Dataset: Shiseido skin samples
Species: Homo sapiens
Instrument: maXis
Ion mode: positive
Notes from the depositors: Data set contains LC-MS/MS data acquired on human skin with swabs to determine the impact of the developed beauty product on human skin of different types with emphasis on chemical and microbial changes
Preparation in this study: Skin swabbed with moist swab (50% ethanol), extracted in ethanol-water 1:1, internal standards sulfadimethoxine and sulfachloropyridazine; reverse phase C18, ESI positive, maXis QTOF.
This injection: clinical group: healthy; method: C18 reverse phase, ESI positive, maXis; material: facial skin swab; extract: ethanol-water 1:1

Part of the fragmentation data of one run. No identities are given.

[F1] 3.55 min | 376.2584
abundant (above 20% of base peak): m/z 257.1750
less abundant (5-20%): m/z 258.1751
low abundance (below 5%): m/z 107.0841,125.1026,167.1443,181.0466,185.8932,201.0143,241.0160,243.1565,266.8559,268.9632,278.9420,308.8611,320.1241,337.9363,341.2462,348.9128,357.1786,359.8761,363.8759,367.8890,374.2198

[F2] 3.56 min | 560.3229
abundant (above 20% of base peak): m/z 89.0563,124.0779,133.0836,183.0624,232.1126,246.1411,259.0908,265.1675,276.1122,295.0521,297.1177,317.1516,319.8448,334.9186,335.1553,374.0691,390.8090,393.8716,397.8221,406.9577,445.0251,467.9151,485.2994,510.9121,518.3386,522.9708,525.7650,538.2568,542.1051,544.9985
less abundant (5-20%): m/z 177.1075,240.1575,283.1680,343.3244,467.0392,501.3324

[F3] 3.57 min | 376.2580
abundant (above 20% of base peak): m/z 257.1735,258.1758
less abundant (5-20%): m/z 124.0851,212.9048,310.8739,321.1604,329.8793,337.4068,356.9291,357.2243
low abundance (below 5%): m/z 248.9936,290.9094,308.8669,309.6684,311.1239,338.8883

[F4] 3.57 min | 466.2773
abundant (above 20% of base peak): m/z 89.0576,103.0737,103.0925,133.0866,147.0980,177.1108,195.1112,199.1265,221.1343,466.2740
less abundant (5-20%): m/z 117.0852,146.0910,148.1030,151.0861,177.1996,188.0984,215.0499,222.1438,254.1416,272.9047,286.9857,296.8495,303.3131,327.2028,352.2034,381.2210,393.2219,397.2509,422.1140,449.2228,451.1121

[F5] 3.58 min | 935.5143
abundant (above 20% of base peak): m/z 169.0832,186.1366,331.2018,357.1949,367.2301,375.1335,411.0775,422.8641,441.8486,473.1988,514.2935,529.9594,530.1766,532.1110,561.2560,590.9537,610.9559,639.1415,657.5645,660.9110,663.2056,665.1849,682.5207,736.1216,739.3998,749.7561,792.9113,810.6762,824.3843,871.6996,890.1857,892.1664,915.1103,922.2324,928.5001,931.5988

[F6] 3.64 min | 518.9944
abundant (above 20% of base peak): m/z 89.0580,95.0108,103.0743,133.0842,147.1012,177.1116,195.1076,221.1385,261.1247,284.1588,305.7023,327.1918,339.9396,351.2787,353.1804,422.5103,484.3170,498.4969,500.9925,502.9797,507.4922,507.9991,512.2952,513.3121
less abundant (5-20%): m/z 171.0265,218.9711,233.0704,275.1404,365.1558,431.9358,509.9923

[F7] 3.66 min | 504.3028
abundant (above 20% of base peak): m/z 215.1261
less abundant (5-20%): m/z 103.0748,177.1154,216.1273,441.1545,442.1524
low abundance (below 5%): m/z 89.0580,125.0970,133.0829,175.0883,214.7715,217.1331,227.0256,300.0735,331.2211,337.0864,351.8623,353.0329,353.1342,353.1921,361.3155,368.8715,371.8477,378.8735,412.2489,417.2346,443.2049,457.8231,471.2296,477.4985,483.1533,501.3321

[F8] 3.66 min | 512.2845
abundant (above 20% of base peak): m/z 133.0882,147.1026,161.0282,177.1105,199.1207,221.1387,369.8663,455.5248,507.5008,507.9982
less abundant (5-20%): m/z 103.0763,135.0906,173.0974,181.0491,188.1038,229.9219,247.9315,251.1455,276.9514,297.9028,302.9042,322.1459,340.9295,367.2515,451.4849,463.1667,469.1138,471.2903,475.2627,478.4601,478.8666,494.2259,494.6729,498.0379,498.9914,499.6734

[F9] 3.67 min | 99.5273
abundant (above 20% of base peak): m/z 79.0190,80.9877,87.0027,88.0227,97.0304

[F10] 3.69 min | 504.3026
abundant (above 20% of base peak): m/z 215.1279,216.1376,229.1466,243.1621,252.8845,263.9088,268.9243,285.0495,315.8471,325.8404,351.0717,351.1563,378.8278,378.8759,386.8918,388.8410,402.8315,402.8852,405.7343,413.8434,415.2524,453.9580,470.8886,480.4902,493.2243
less abundant (5-20%): m/z 313.3362,332.3592,337.0942,340.6593,369.0715,388.8994,406.9140,465.1556,478.4486,478.8257,501.3076

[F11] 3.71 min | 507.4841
abundant (above 20% of base peak): m/z 147.0788,150.9658,166.0583,190.9516,231.0217,243.1169,249.9292,313.1088,317.1302,321.9209,329.8936,331.9727,355.9927,375.2331,377.8867,439.7699,442.5019,447.8170,464.4036,483.9236,498.4897,499.0038,504.5977,505.2079,505.2791,507.4853
less abundant (5-20%): m/z 189.8562,288.9356,438.6595,442.4652,451.4841,462.2250,472.7979,489.3117

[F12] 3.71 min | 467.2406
abundant (above 20% of base peak): m/z 89.0610,102.0683,130.1607,131.0701,133.0893,177.1049,178.1170,221.1364,239.1458,272.8838,277.0926,327.1912,328.9264,346.1704,350.8663,356.8183,367.1833,367.3149,374.7740,374.8236,385.0400,386.9023,394.8196,410.8600,415.2712,419.1271,419.7212,421.2191,429.8545,430.8512,430.8943,430.9378,434.8402,441.1249,449.2148,465.2598

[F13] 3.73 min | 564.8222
abundant (above 20% of base peak): m/z 105.0778,175.1064,177.1107,183.0281,191.1328,210.0770,217.1222,253.1787,261.1409,304.1226,316.8529,318.1656,351.9182,358.2368,389.1388,392.8196,397.8993,409.2157,417.9305,427.3228,435.8623,459.8223,470.9874,492.2401,501.5043,504.9523,507.4507,509.8194,511.7907,524.4916,526.9680,534.0234,534.4448,556.5217,558.3344,561.7900

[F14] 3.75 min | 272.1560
abundant (above 20% of base peak): m/z 167.0841
less abundant (5-20%): m/z 88.0755,155.0795,168.0860
low abundance (below 5%): m/z 165.0490,166.0742,167.0464,183.0892,211.0780,235.1742,252.9665,261.9458

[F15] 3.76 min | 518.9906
abundant (above 20% of base peak): m/z 507.5010,508.0025
less abundant (5-20%): m/z 90.0600,181.0411,231.0497,266.1841,277.1054,283.1758,297.9740,310.0826,389.0178,391.1772,403.1041,406.8148,413.0011,442.4969,450.8102,451.1640,451.9854,457.3150,471.1284,475.0330,490.4449,496.5793,496.9248,498.4788,500.0083,500.8409,501.1805,502.9126,503.6873,504.2669,508.5049,510.4997,511.0121,516.4995

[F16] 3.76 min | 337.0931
abundant (above 20% of base peak): m/z 87.0440,156.1197,192.8793,210.8814,216.0003,242.9140,249.0146,260.8957,277.2118,279.0947,308.9068,317.1966,317.9493,320.8806,327.9213,332.9280
less abundant (5-20%): m/z 177.0357,283.1158

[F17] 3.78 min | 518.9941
abundant (above 20% of base peak): m/z 209.0875,301.0755,332.8582,352.0728,387.1072,498.4941,507.4941,507.9969
less abundant (5-20%): m/z 102.0692,210.0748,210.1149,233.0689,247.0638,266.0686,310.1195,317.7943,319.9408,339.7775,341.1317,347.1487,359.8867,372.8857,377.4345,426.9665,428.8482,445.7009,446.9304,490.8248,496.9361,499.0655,500.3006,504.3590,504.9182,509.5335,510.5178,516.4910

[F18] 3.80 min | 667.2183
abundant (above 20% of base peak): m/z 83.0463,135.0401,252.9847,267.1266,269.0973,283.0238,296.1949,327.1165,331.1306,366.0587,373.1196,390.7400,406.8268,407.1671,437.0071,440.1381,442.8607,445.1811,450.0826,453.1246,454.2744,482.1669,513.1661,517.2805,525.0713,574.6848,588.1780,588.2979,603.0479,614.3231,638.1788,641.8355,651.1223,663.6862,664.4108,665.2847

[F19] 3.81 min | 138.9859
abundant (above 20% of base peak): m/z 84.9562,102.9677,120.9807,138.9898
less abundant (5-20%): m/z 83.0831

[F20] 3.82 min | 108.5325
abundant (above 20% of base peak): m/z 89.5069,90.9470,95.0106,98.5134,99.5283

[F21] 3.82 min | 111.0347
abundant (above 20% of base peak): m/z 82.9963,88.0210,97.0240,99.0127
less abundant (5-20%): m/z 91.0239

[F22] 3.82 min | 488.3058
abundant (above 20% of base peak): m/z 185.1211,199.1349,200.1325,215.1294,217.1386,221.1273,321.8222,395.9183,402.8788,451.2239,467.0389
less abundant (5-20%): m/z 113.0198,187.0687,195.0867,216.1304,228.0547,261.1079,288.1296,305.1444,318.8351,327.0822,343.3361,353.1628,358.1290,392.0443,398.8734,415.2929,418.9777,446.1220,451.3237,458.8544,467.9860,469.0026
low abundance (below 5%): m/z 121.0971,412.0803

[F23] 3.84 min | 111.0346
abundant (above 20% of base peak): m/z 79.0149,87.0012,88.0223,100.0280
less abundant (5-20%): m/z 97.0252
low abundance (below 5%): m/z 74.9720,76.0963

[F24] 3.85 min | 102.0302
abundant (above 20% of base peak): m/z 84.9626,88.0212,97.0348

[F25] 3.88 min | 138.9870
abundant (above 20% of base peak): m/z 84.9590,102.9684,120.9798

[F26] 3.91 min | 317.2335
abundant (above 20% of base peak): m/z 198.1841
less abundant (5-20%): m/z 199.1864
low abundance (below 5%): m/z 118.0839,125.0990,163.1005,218.8937,271.2393,297.1874,298.8873,301.0919,308.9071,314.7209

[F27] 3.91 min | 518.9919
abundant (above 20% of base peak): m/z 507.4999
less abundant (5-20%): m/z 182.0513,186.9855,193.0473,195.0746,221.1403,247.9316,261.8218,287.9583,290.9053,303.1444,324.0486,341.9322,345.3034,368.8737,370.9930,372.1156,394.3298,415.3123,451.1329,451.4990,456.2520,466.3204,488.1186,489.4996,495.1627,498.4927,498.9884,499.4935,505.3981,508.8354,508.8652,509.5002,517.0062,517.2352,517.3181

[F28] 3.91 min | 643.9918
abundant (above 20% of base peak): m/z 121.0984,168.0678,177.1131,191.0672,209.0806,235.0914,249.1166,253.0586,257.0949,290.8933,296.0270,297.0816,302.0782,333.0746,386.2697,406.2527,417.1458,418.0703,425.0768,436.4544,452.8932,462.1626,471.0754,506.8214,510.1224,517.9152,526.5055,528.9146,554.7363,581.5443,588.1216,596.7780,617.1315,628.2126,629.7151,642.2227

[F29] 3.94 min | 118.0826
abundant (above 20% of base peak): m/z 82.0108,100.0458

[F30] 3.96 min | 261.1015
abundant (above 20% of base peak): m/z 235.1139,259.1603
less abundant (5-20%): m/z 158.0137

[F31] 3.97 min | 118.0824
abundant (above 20% of base peak): m/z 77.0214,100.0783,118.0857

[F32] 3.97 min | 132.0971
abundant (above 20% of base peak): m/z 86.0959,113.9614

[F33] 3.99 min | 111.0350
abundant (above 20% of base peak): m/z 79.0138,92.9823,96.0121,97.0281,99.0140,100.0324

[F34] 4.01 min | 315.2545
abundant (above 20% of base peak): m/z 212.1991
less abundant (5-20%): m/z 190.8810,213.2009,251.9072,307.1310,313.1724,313.6609
low abundance (below 5%): m/z 215.1860,239.9311,242.9120,264.9143,299.2114

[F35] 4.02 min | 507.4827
abundant (above 20% of base peak): m/z 154.0127,186.0313,217.1634,233.9777,253.1790,273.0215,283.1333,283.1834,285.9311,297.0440,300.9665,321.9301,324.9227,326.1717,326.9488,328.0299,329.3939,342.1088,361.1154,369.8744,392.1190,405.9615,407.8954,446.8730,451.4943,452.4827,464.9214,467.1501,480.4860,487.8179,489.3128,491.2544,498.4904,503.3311,504.3010,505.2765

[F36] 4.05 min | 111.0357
abundant (above 20% of base peak): m/z 99.5311
less abundant (5-20%): m/z 98.6325,98.7606,98.9666

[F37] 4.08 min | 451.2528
abundant (above 20% of base peak): m/z 102.0915,140.0487,145.0860,185.0938,221.0658,227.0054,252.0855,257.1110,261.1068,269.0269,280.1085,293.2089,309.1631,310.1674,335.1338,335.1995,341.8730,344.8693,360.4278,361.3911,363.2289,384.8782,390.0725,406.1804,413.0674,434.8752,436.0654,446.8571,449.2065,449.2509
less abundant (5-20%): m/z 336.1780,351.1775,362.3059,420.8185,433.2253,441.7093

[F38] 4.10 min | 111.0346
abundant (above 20% of base peak): m/z 87.0017,109.0425
less abundant (5-20%): m/z 97.0291

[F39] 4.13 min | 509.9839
abundant (above 20% of base peak): m/z 124.0511,183.0320,185.1239,197.0925,227.9306,248.9128,249.1101,337.9348,340.0142,346.9673,373.9099,375.1147,404.4868,413.9342,424.8496,428.8460,444.6935,449.1586,454.2473,463.2631,464.7323,482.9010,483.4060,498.5037,499.0058,499.2615,507.2431,507.4915,507.5243
less abundant (5-20%): m/z 423.3814,433.9449,437.8189,451.4925,454.9277,477.3199,493.2615

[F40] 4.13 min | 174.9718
abundant (above 20% of base peak): m/z 130.9994,134.9859,138.9534,151.9379,156.9641,158.0248
less abundant (5-20%): m/z 168.7905
